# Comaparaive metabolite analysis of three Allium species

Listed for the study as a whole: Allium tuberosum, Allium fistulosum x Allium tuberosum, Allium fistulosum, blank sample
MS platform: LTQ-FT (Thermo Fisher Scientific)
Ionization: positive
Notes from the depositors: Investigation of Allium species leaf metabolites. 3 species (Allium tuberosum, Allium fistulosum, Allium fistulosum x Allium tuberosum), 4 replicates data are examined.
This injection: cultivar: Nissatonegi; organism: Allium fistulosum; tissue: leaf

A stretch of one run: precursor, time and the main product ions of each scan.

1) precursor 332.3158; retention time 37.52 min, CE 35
314.301 100
296.297 43

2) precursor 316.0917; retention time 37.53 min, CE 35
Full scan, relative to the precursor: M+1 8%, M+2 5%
298.327 100
272.854 76
261.071 56
292.821 34
245.118 32
279.798 23
301.271 23
265.017 18
274.066 14
275.085 14
285.352 14
260.089 12
257.100 12
287.076 12
133.001 11
307.111 10
288.194 10
252.259 8

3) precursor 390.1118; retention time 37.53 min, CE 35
308.103 100
372.241 79
371.351 43
322.014 36
343.992 25
358.745 22
357.875 22
297.906 20
386.690 15
382.279 14
346.185 14
376.035 14
345.363 14
334.035 13
299.142 13
343.359 12
296.240 11
165.211 11

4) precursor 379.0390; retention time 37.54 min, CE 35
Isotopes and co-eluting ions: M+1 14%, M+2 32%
310.955 100
309.995 37

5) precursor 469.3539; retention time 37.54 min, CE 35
424.995 100
425.983 72
453.941 69
452.908 69
451.177 51
428.180 27
355.122 25
379.019 19
423.269 12
427.363 12
445.322 11
454.966 11
441.072 10
368.927 10
460.043 10
424.259 9
437.912 8
357.012 7

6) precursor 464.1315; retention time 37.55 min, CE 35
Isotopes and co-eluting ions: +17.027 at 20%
422.861 100
446.287 60
209.089 45
195.088 37
455.330 27
455.948 18
193.173 17
440.463 17
421.053 14
210.226 12
449.104 11
196.191 10
282.020 9
428.286 9
458.337 9
399.097 9
385.040 8
210.890 8

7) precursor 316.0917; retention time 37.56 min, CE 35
297.746 100
261.068 66
287.956 49
273.074 39
307.890 31
279.950 25
242.261 17
250.167 17
300.300 16
271.951 16
279.016 16
214.142 15
254.106 14
288.796 12
284.108 10
292.253 10
226.946 8
158.092 8

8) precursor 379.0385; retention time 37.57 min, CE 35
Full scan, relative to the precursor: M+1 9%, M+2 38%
310.987 100
309.988 31

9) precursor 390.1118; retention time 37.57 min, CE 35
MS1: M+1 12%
307.980 100
372.352 69
375.956 28
344.311 28
371.309 27
381.442 26
322.137 25
380.078 20
340.173 19
165.192 16
303.148 15
349.128 14
297.816 13
348.226 12
264.122 11
313.125 10
374.870 9
263.247 9

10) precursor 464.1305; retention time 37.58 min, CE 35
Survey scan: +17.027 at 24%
209.051 100
195.132 79
446.220 58
445.311 44
383.322 37
440.534 31
432.902 30
449.032 26
194.019 25
208.228 24
428.067 23
420.980 22
423.255 22
193.039 22
410.501 20
382.355 20
280.747 20
391.676 17

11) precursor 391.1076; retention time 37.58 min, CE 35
372.295 100
373.171 71
149.053 59
363.027 27
371.242 24
375.005 22
335.934 21
375.934 19
269.289 19
333.943 19
308.997 18
164.099 17
350.038 16
355.137 16
307.946 16
365.987 15
353.165 14
359.079 13

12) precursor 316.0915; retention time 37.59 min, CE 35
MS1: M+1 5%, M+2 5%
298.268 100
261.004 72
273.147 44
288.090 20
297.236 19
212.197 15
179.915 14
279.052 12
274.170 11
286.146 11
283.208 10
274.968 10
264.963 9
269.140 8
262.212 8
207.139 8
290.779 8
133.088 8

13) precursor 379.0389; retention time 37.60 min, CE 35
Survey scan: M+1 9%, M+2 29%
311.002 100
310.007 32

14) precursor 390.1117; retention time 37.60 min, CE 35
307.949 100
372.345 45
321.857 37
343.809 31
371.240 30
317.918 13
349.089 12
347.186 12
365.826 12
366.792 10
276.126 10
360.877 10
376.024 9
375.003 9
361.999 8
317.035 7
346.169 7
387.128 7

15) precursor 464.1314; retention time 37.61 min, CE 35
422.744 100
195.002 80
418.145 65
446.298 51
209.090 43
428.438 32
193.071 23
435.226 21
227.106 18
207.201 18
194.063 16
461.119 15
456.081 12
371.781 12
348.749 12
407.177 11
300.994 11
405.436 10

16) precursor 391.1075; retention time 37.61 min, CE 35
372.303 100
373.269 81
149.001 47
346.106 31
279.021 29
309.072 28
335.079 24
376.136 24
306.196 22
251.205 16
347.816 15
344.165 14
375.087 14
334.045 13
307.887 13
350.294 13
377.097 12
374.094 12

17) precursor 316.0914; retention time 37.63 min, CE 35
261.014 100
280.281 56
294.118 37
242.157 35
288.215 34
271.706 31
297.713 31
273.069 30
299.974 20
297.111 19
275.796 18
243.907 16
279.208 13
289.115 12
274.845 12
251.212 11
284.192 11
133.083 11

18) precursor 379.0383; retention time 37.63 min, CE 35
310.956 100
309.989 33

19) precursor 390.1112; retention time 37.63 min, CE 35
307.931 100
372.312 86
375.064 47
344.186 34
371.182 31
381.302 30
349.064 23
345.955 19
380.675 19
165.206 18
282.854 16
375.932 15
322.005 15
358.285 11
297.059 11
353.261 11
333.957 11
359.022 10

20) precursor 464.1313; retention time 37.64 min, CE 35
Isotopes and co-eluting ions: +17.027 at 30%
445.444 100
446.165 55
209.143 52
195.210 41
419.920 37
455.995 35
208.178 33
418.223 32
372.002 30
448.915 29
430.125 25
405.097 22
207.155 19
440.311 19
286.285 16
193.138 16
281.250 15
196.120 15

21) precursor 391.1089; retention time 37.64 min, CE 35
373.157 100
372.368 70
149.091 53
375.838 26
374.787 25
348.931 24
347.094 22
332.795 22
354.845 21
341.233 19
359.063 16
365.927 16
349.952 15
353.204 14
279.166 14
282.212 14
309.144 13
299.135 13

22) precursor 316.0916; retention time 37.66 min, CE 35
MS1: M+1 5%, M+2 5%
298.323 100
261.074 54
280.301 32
272.952 31
250.164 17
302.259 11
275.149 11
259.015 11
251.135 10
279.213 10
292.259 9
237.208 9
161.201 8
213.249 7
306.703 6
217.967 5
274.301 5
219.090 5

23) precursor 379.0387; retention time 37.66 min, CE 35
310.964 100
309.952 33

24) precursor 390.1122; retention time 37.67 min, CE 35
307.979 100
372.290 67
343.967 24
386.740 24
380.210 22
164.170 19
321.914 19
374.161 14
341.150 13
381.087 13
358.270 12
376.009 12
296.767 11
335.181 11
374.944 11
360.378 10
309.251 10
334.078 10

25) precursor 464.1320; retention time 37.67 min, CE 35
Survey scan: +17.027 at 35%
446.086 100
422.704 67
195.056 29
209.087 24
445.178 22
436.777 15
442.318 15
394.739 15
418.206 14
440.159 13
378.285 12
372.138 11
281.140 11
458.161 11
333.703 10
442.983 10
382.927 9
390.758 9

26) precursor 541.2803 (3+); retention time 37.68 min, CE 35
736.545 100
491.377 13
509.680 8
525.627 6
737.423 6
497.834 5
680.444 3
679.829 2
582.782 2

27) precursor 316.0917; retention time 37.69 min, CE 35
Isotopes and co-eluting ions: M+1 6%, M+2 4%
298.316 100
261.030 49
288.050 25
280.251 25
273.132 22
297.331 19
307.004 18
212.192 17
301.180 13
279.107 11
246.151 10
275.293 10
250.889 9
174.034 8
214.004 5
298.921 5
252.304 5
272.066 5

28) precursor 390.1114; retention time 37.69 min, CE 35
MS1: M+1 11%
308.027 100
372.301 55
362.322 42
321.940 34
261.042 28
343.936 20
374.986 20
381.360 19
331.176 17
376.102 15
333.783 14
359.196 12
298.170 11
374.151 10
346.249 10
357.968 9
332.148 9
360.957 9

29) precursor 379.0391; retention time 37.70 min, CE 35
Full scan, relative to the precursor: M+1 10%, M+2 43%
311.058 100
310.021 36

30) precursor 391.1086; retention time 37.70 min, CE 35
373.184 100
374.943 56
149.140 49
372.374 32
381.427 31
330.930 29
376.053 25
341.241 23
301.959 22
299.167 21
384.185 21
364.082 19
334.914 17
343.747 16
333.267 15
344.977 15
363.062 15
309.083 14

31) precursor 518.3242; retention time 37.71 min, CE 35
500.314 100
184.057 29
502.993 18
501.956 12
294.991 3
504.082 3
296.043 2

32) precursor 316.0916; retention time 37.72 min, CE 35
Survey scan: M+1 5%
298.326 100
260.966 80
280.220 35
297.185 26
232.142 15
273.118 12
288.081 12
288.971 11
242.022 11
218.061 11
233.221 10
259.281 8
217.080 8
120.900 7
271.064 7
177.180 7
301.205 7
283.294 7

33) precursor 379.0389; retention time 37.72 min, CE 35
310.987 100
309.981 37

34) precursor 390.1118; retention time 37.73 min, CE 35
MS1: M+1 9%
307.955 100
372.394 67
375.112 36
344.217 29
375.966 25
371.247 21
321.949 21
381.016 17
278.755 15
348.771 14
382.063 12
191.993 12
382.998 12
352.837 11
270.222 9
268.915 9
286.151 9
296.190 8

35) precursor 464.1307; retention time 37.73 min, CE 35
446.278 100
195.009 96
440.247 76
194.082 75
445.368 75
209.232 68
208.089 65
196.123 57
454.724 56
372.106 47
193.065 44
418.050 43
447.068 41
408.193 41
457.396 39
266.101 39
441.197 35
397.651 26

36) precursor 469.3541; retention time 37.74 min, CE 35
452.916 100
424.847 75
425.986 51
453.838 38
428.013 28
451.261 22
379.040 14
454.813 14
355.023 13
353.097 13
353.948 11
423.020 11
374.699 8
338.962 7
381.678 7
331.126 7
375.996 6
445.080 5

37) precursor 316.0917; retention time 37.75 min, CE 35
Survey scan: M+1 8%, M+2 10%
298.281 100
273.224 45
288.148 34
260.988 30
297.213 28
271.289 16
294.137 16
279.204 15
301.267 14
272.112 14
242.127 14
306.969 13
262.134 10
285.909 9
291.022 8
230.883 8
308.114 8
161.197 8

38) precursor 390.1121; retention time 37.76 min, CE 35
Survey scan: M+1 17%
308.025 100
372.297 48
345.745 26
374.663 15
319.365 13
375.942 13
339.002 12
343.280 12
264.332 11
369.146 11
366.810 11
322.084 10
342.168 10
333.785 10
382.167 10
362.431 9
344.107 9
334.990 9

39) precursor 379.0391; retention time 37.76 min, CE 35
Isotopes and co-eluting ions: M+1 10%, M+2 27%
310.960 100
309.987 34

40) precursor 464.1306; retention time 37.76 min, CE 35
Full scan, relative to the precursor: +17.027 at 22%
422.832 100
446.353 99
209.194 86
195.089 51
193.093 38
427.787 30
194.014 28
417.697 27
445.210 27
454.766 24
448.243 22
421.317 18
269.044 17
400.150 16
407.985 14
208.113 13
337.279 12
380.047 12

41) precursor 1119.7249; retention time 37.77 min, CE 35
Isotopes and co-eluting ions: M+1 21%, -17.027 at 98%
1086.274 100
1092.392 53
971.875 43
1075.407 39
1093.388 28
972.560 28
1104.057 24
1101.651 24
1064.798 23
946.908 22
1082.031 20
964.637 19
960.384 19
1098.588 19
1090.148 17
717.791 14
959.095 13
609.900 13

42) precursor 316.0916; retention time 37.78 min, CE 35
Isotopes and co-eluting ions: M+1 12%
298.301 100
273.038 46
261.069 45
297.112 27
279.158 17
242.269 17
286.937 13
304.726 11
177.214 9
287.982 8
145.143 7
307.265 7
190.188 7
106.130 7
215.114 6
172.175 6
230.165 6
248.039 6

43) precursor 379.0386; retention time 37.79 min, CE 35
310.944 100
309.959 34

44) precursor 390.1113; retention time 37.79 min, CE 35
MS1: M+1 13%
307.901 100
372.319 55
165.202 34
322.093 25
344.196 24
307.153 14
363.370 14
333.146 13
361.904 12
376.258 12
369.227 12
164.121 9
332.031 9
335.040 9
263.155 8
123.136 7
343.197 7
348.803 7

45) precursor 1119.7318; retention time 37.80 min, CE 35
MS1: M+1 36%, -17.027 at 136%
1086.405 100
1097.493 67
1104.184 64
1052.784 36
1078.921 35
963.261 27
965.336 26
1104.808 25
1013.136 22
980.459 22
1049.608 18
809.373 16
961.670 16
1009.166 14
830.474 13
987.930 11
826.264 10
1045.502 9

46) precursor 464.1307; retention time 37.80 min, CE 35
422.914 100
195.097 96
446.238 78
208.761 69
445.420 43
421.985 33
427.766 29
439.857 27
418.224 26
448.053 26
209.863 24
433.206 23
407.255 21
378.998 20
350.215 20
420.113 20
389.230 20
196.245 17

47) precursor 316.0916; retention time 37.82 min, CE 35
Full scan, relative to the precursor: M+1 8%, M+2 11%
298.297 100
273.149 91
261.030 84
272.031 28
297.180 25
258.100 21
295.257 20
286.208 18
307.131 15
177.856 14
242.277 13
201.014 13
289.014 11
216.111 9
268.063 9
300.061 9
277.917 9
265.199 8

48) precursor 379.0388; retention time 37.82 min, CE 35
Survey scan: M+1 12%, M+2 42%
310.912 100
309.929 30

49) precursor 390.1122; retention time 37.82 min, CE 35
307.961 100
372.267 50
375.107 47
371.412 39
321.808 38
164.066 26
297.914 21
381.359 16
330.398 14
376.137 14
265.024 12
337.249 10
354.322 10
357.191 9
334.121 9
333.109 9
176.206 9
366.695 9

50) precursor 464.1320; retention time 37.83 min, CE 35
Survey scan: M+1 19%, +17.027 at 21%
446.019 100
422.800 75
195.092 71
193.095 25
209.151 25
208.141 25
454.715 22
382.729 19
447.138 15
364.731 14
427.897 13
194.051 12
197.079 12
420.202 11
448.744 11
234.980 11
418.212 10
426.684 9

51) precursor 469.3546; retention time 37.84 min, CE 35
452.980 100
424.843 98
453.890 67
426.012 53
451.077 28
428.121 21
355.030 13
379.233 13
397.226 13
369.723 10
353.099 10
448.783 8
441.047 8
427.103 7
328.355 6
422.978 6
454.907 6
433.289 6

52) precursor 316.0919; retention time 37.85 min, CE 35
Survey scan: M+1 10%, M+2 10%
298.274 100
260.986 46
297.157 44
288.079 32
300.227 24
280.182 23
273.148 22
275.084 21
307.372 14
162.162 13
227.092 9
279.271 9
136.991 9
236.982 8
308.194 7
177.143 6
259.284 5
258.038 5

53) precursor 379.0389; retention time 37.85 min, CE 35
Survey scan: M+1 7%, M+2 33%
310.972 100
309.992 37

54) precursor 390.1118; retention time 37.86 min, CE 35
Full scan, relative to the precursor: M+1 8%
308.108 100
372.170 66
322.014 29
371.212 24
164.082 22
349.268 22
381.397 19
368.111 18
343.686 17
366.791 14
363.093 14
382.215 13
347.217 12
355.241 11
325.331 10
375.891 10
354.077 9
305.694 9

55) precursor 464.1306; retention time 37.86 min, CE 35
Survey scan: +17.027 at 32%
446.243 100
195.097 56
208.217 40
209.105 25
454.072 24
371.849 19
418.114 18
194.167 16
445.147 16
456.832 14
288.127 12
452.731 12
440.787 11
206.192 11
193.133 11
440.026 11
427.004 10
428.343 10

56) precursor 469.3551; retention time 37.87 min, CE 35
424.951 100
452.923 79
453.994 59
425.968 54
428.063 32
355.170 24
451.292 23
378.764 13
423.839 10
353.129 8
455.037 8
440.834 8
354.058 6
357.050 6
434.905 6
423.128 5
382.657 5
368.446 5

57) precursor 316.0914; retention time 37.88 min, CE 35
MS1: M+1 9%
298.311 100
260.942 40
288.016 28
273.022 20
278.988 15
308.136 13
242.224 10
204.061 10
303.713 9
306.743 8
286.223 8
231.885 8
284.151 8
289.116 7
299.274 7
275.145 6
244.846 6
162.197 6

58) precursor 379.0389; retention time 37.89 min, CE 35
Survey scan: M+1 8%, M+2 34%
310.945 100
309.903 35

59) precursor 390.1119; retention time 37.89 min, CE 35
307.999 100
372.305 72
297.690 44
332.937 28
164.130 26
343.915 21
322.087 19
375.220 19
165.113 19
371.359 18
386.840 17
376.174 16
334.069 14
358.353 13
373.722 13
354.213 13
287.064 12
357.281 11

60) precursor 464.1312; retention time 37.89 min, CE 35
446.222 100
422.857 81
209.118 53
193.106 46
195.063 42
208.052 34
445.273 29
452.497 27
401.012 26
211.065 26
193.915 22
455.217 22
433.736 20
457.553 20
395.689 20
385.109 18
428.045 17
253.116 17

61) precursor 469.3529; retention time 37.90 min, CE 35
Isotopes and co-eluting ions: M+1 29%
452.858 100
424.938 91
453.959 69
425.931 49
451.180 39
354.856 31
428.203 27
455.159 13
423.067 10
352.947 8
371.285 7
404.151 7
460.351 7
324.853 6
436.979 6
411.282 6
439.981 6
216.054 6

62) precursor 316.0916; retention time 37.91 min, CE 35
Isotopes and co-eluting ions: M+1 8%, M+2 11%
298.192 100
261.006 52
279.048 45
287.887 31
273.061 22
297.317 22
302.786 22
252.208 18
308.030 16
300.048 11
301.700 11
203.241 10
245.966 10
177.109 10
199.021 9
133.066 8
197.872 8
244.304 7

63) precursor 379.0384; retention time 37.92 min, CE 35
310.970 100
309.961 34

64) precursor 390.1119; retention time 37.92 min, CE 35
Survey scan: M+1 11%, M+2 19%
308.036 100
372.260 78
164.186 28
344.214 27
374.945 23
291.030 19
346.201 18
348.924 18
257.208 16
297.922 15
375.999 14
363.361 13
332.295 12
354.302 12
367.982 11
347.037 9
345.084 9
277.135 8

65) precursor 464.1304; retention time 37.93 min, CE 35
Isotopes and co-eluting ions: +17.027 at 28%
422.924 100
209.181 90
446.225 78
195.067 72
445.360 62
448.883 55
452.974 39
193.052 34
383.033 32
208.142 31
194.011 30
429.209 22
401.274 22
431.790 21
371.950 20
352.074 20
370.884 19
427.372 18

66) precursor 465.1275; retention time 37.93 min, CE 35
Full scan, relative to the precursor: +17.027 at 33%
447.147 100
423.945 88
446.173 32
375.099 32
196.111 30
405.436 18
283.039 18
299.128 17
418.951 17
391.836 16
376.196 16
460.201 16
363.874 16
373.310 16
335.718 15
449.961 15
455.842 14
418.288 14

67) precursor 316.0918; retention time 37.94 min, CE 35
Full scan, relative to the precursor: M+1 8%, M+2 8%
261.021 100
273.094 99
288.060 72
297.257 65
283.188 47
242.220 37
280.336 37
294.322 34
270.246 28
273.954 25
265.054 24
308.176 22
275.063 20
300.342 19
210.123 16
156.923 14
306.897 12
123.014 11

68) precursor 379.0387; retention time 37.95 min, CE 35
310.968 100
309.994 31

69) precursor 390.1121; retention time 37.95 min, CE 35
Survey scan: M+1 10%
308.056 100
321.987 65
371.401 60
372.379 57
343.258 41
376.118 29
374.985 27
164.135 26
344.134 23
349.111 22
334.956 22
297.139 17
380.745 16
255.181 14
362.385 12
363.349 11
282.144 10
373.083 10

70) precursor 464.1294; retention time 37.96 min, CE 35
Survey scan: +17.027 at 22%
446.189 100
422.871 80
427.395 45
194.135 40
195.116 39
437.021 35
223.215 27
298.025 27
454.759 27
445.143 23
434.099 23
418.185 22
461.511 22
282.077 22
428.231 22
407.179 20
446.891 20
288.185 19

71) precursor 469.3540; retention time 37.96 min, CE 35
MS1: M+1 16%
424.970 100
453.080 66
426.017 49
451.065 45
453.955 43
428.007 29
423.194 19
355.196 18
452.431 14
378.989 12
381.891 11
461.722 10
454.976 8
335.704 7
338.945 7
398.859 7
428.804 6
215.805 6

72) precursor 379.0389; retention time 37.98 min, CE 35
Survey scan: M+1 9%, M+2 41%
310.934 100
309.922 31

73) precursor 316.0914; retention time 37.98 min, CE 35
298.277 100
280.157 50
260.974 49
273.147 33
297.299 27
307.907 17
278.838 12
251.230 11
294.288 10
267.764 10
300.280 9
203.215 9
150.970 9
299.023 9
287.226 7
132.976 7
238.820 7
240.281 6

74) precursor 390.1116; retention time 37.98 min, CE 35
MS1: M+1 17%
308.092 100
372.137 51
344.048 35
321.956 34
375.164 22
371.188 17
334.981 13
217.950 13
382.148 13
374.179 11
376.040 11
381.184 11
343.222 9
235.267 9
346.183 9
255.208 9
332.763 8
298.231 8
